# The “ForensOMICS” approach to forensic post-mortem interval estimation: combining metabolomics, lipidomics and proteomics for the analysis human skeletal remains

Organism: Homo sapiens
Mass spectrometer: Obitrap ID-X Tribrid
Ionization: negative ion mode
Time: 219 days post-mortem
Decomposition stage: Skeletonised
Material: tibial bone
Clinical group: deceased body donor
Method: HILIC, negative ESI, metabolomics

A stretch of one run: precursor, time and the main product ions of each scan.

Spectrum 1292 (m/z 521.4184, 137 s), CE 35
85.077:14 112.985:88 153.160:18 180.972:24 185.899:15 225.184:56 248.899:22 248.959:51 299.025:37 430.929:15 521.420:100

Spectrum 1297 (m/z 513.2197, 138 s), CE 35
108.971:17 157.001:20 214.016:17 321.905:18 436.388:16 441.144:48 477.122:66 513.219:100

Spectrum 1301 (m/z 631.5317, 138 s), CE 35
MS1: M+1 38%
100.933:36 172.989:25 220.939:22 299.258:100 354.871:23 370.673:25 422.161:24 425.275:22 437.721:24 573.158:23

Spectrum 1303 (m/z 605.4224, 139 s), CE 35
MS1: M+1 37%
99.991:13 100.933:66 112.985:23 113.138:12 113.897:16 115.920:36 158.975:50 177.963:13 291.195:36 296.990:13 303.178:16 307.172:53 325.183:100 488.179:14 601.547:14 605.423:69

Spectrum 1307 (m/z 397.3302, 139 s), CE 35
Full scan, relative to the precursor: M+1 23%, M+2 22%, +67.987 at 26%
81.912:7 94.080:8 120.013:7 127.097:8 193.084:7 260.871:19 298.963:8 308.373:8 335.331:61 351.083:15 379.321:22 397.330:100

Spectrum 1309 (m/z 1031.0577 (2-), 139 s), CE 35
157.421:11 173.407:100 202.990:15 275.318:13 276.973:13 653.988:16 876.001:16 945.089:17 986.039:20 986.544:22 1002.732:15 1071.856:19 1207.538:14 1530.255:20

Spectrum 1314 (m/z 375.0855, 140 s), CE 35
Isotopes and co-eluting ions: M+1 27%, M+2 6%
92.044:5 102.956:15 184.134:4 205.091:5 341.192:6 345.037:4 359.054:8 360.062:74 361.735:6 375.086:100

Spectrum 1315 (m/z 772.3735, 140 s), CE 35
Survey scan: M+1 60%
86.964:13 88.974:15 100.933:67 113.908:22 115.920:38 119.113:21 120.158:18 145.184:23 158.974:100 175.018:27 198.853:28 226.014:30 241.848:28 313.250:31 316.765:33 377.968:31 462.285:43 475.671:47 594.381:81 624.546:29 626.590:34 686.795:36 697.034:31 726.474:66 745.650:33

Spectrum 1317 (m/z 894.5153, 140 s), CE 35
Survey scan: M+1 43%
94.906:8 94.977:8 95.996:8 100.065:8 116.138:10 151.883:13 246.273:16 271.104:21 332.791:17 383.164:27 397.062:15 401.177:38 876.504:100 894.515:26

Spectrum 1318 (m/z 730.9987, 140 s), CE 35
100.934:43 122.066:43 140.077:32 144.810:35 158.975:37 183.885:33 236.927:34 254.917:44 462.286:77 552.336:63 594.383:56 684.434:100

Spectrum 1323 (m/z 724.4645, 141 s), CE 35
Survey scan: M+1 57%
96.960:4 109.048:4 122.166:4 138.856:4 156.096:3 282.757:3 296.248:3 297.289:3 310.080:3 351.941:3 436.461:3 615.882:3 649.438:36 679.446:4 701.403:4 724.470:100

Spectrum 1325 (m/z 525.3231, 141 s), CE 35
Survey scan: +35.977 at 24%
80.965:34 115.145:13 148.168:16 232.109:16 388.443:16 406.843:17 453.965:16 489.793:16 525.323:100

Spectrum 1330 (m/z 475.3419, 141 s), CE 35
457.331:30 475.343:100

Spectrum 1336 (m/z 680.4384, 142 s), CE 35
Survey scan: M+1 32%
83.935:8 102.864:7 130.943:9 191.214:9 396.197:8 468.568:7 558.864:9 680.439:100

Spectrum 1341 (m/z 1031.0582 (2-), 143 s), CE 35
162.476:4 165.331:4 168.905:5 173.406:100 174.965:4 182.150:4 225.823:5 289.714:6 594.908:6 684.327:10 714.338:9 815.475:6 875.495:16 897.504:9 1008.050:7

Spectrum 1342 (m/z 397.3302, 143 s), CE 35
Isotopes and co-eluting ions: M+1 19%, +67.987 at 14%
87.077:7 102.946:7 221.914:8 260.872:22 293.287:8 333.071:12 335.331:37 351.082:19 379.321:19 397.330:100

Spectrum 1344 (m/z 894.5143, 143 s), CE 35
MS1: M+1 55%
122.086:73 125.112:51 168.017:75 285.216:74 336.271:74 337.763:81 454.098:81 580.121:86 686.677:100 713.512:89 876.502:93

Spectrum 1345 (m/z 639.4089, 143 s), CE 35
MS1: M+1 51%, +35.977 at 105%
103.069:39 122.036:51 183.780:34 265.199:38 291.152:35 293.210:45 309.188:63 311.203:58 327.198:65 329.214:54 369.337:43 458.226:35 497.555:32 593.428:59 639.408:100

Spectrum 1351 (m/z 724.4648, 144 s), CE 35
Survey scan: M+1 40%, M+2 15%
96.960:4 101.995:3 146.979:3 197.072:3 205.220:3 220.126:4 255.171:3 255.187:4 377.368:3 430.811:3 649.438:40 724.470:100

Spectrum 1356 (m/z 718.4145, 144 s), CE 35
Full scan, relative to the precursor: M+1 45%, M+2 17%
369.228:86 505.666:89 540.044:85 571.643:78 609.111:100 702.436:90

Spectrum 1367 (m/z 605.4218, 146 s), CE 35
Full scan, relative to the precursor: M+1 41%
100.933:76 112.985:20 115.920:38 158.975:41 270.172:17 291.196:23 307.172:43 309.188:17 325.183:100 367.452:14 380.005:18 552.423:16 605.423:100

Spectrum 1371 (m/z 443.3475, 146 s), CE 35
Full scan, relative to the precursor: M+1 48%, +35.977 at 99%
102.956:100 110.975:67 112.985:61 238.931:71 260.883:38 295.834:43 415.864:44

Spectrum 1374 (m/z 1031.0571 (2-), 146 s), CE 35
172.081:11 173.404:100 197.238:12 335.385:16 392.267:15 408.696:13 648.353:14 714.337:33 772.490:15 875.501:29 1525.231:16

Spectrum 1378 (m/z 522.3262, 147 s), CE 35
74.073:29 89.024:35 112.985:37 113.080:27 361.912:28 476.321:100

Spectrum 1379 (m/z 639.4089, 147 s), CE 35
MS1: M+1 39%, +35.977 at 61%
91.937:28 119.105:26 132.129:29 293.212:54 309.188:60 311.203:67 327.198:72 329.213:31 361.310:27 508.482:28 639.411:100

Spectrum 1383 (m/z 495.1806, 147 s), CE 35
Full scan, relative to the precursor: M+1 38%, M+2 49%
154.028:8 165.068:7 198.948:7 225.007:42 227.004:17 441.194:100 449.145:9 495.182:11

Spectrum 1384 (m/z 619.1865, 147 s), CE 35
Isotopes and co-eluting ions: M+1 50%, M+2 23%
90.872:5 100.851:6 100.933:93 115.920:57 154.060:5 158.975:100 209.047:6 243.079:6 310.189:5 333.155:5 369.120:6 388.236:5 450.515:5 471.467:5

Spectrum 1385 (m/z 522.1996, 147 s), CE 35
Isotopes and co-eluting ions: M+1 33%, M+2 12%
86.016:51 117.918:54 171.164:50 279.834:50 476.321:100 497.754:59 506.003:54

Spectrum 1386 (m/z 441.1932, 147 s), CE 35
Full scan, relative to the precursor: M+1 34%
68.881:6 81.015:6 92.010:6 128.921:6 159.951:6 230.809:5 254.787:6 255.060:5 423.180:6 441.193:100

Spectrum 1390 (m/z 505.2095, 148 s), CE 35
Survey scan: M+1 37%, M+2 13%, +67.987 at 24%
441.193:4 442.195:2 443.193:100 461.203:6

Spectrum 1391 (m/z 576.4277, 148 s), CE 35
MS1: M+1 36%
96.960:17 112.985:6 165.198:4 216.954:4 264.264:3 576.428:100

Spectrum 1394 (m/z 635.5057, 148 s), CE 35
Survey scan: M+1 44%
113.840:21 127.845:16 158.807:16 168.026:16 202.816:18 291.037:18 303.231:100 344.020:20 467.817:17 475.784:18 567.245:19

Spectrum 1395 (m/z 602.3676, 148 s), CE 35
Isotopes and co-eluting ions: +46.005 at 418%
88.006:86 94.070:77 215.100:100 303.232:100

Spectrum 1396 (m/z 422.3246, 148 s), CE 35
64.080:29 199.025:32 235.850:29 244.009:100 245.128:33 282.760:36 323.884:29 376.106:57

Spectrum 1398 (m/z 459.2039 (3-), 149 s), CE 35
147.295:3 147.305:3 147.314:4 147.324:2 147.332:2 173.403:9 186.928:8 254.916:9 322.903:5 441.193:100 459.203:6

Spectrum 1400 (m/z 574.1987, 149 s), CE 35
112.985:100 214.109:6 227.885:6 389.991:6 442.196:14 474.411:5 510.185:6

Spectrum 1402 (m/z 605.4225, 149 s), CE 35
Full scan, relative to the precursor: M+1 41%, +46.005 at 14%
100.933:36 112.985:27 115.920:42 158.975:47 217.922:14 247.186:14 279.232:36 291.195:42 307.172:15 325.183:100 605.423:72

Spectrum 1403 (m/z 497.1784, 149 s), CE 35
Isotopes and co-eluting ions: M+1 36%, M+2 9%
80.944:46 104.102:45 168.013:46 185.938:44 221.829:47 442.196:100

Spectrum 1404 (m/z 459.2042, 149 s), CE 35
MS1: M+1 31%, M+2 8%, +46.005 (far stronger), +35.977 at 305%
124.024:7 155.047:6 167.815:6 207.150:6 208.088:7 442.195:100

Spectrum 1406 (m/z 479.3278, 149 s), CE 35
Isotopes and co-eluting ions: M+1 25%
78.958:12 108.045:6 199.169:8 244.906:5 282.251:7 376.967:6 479.328:100
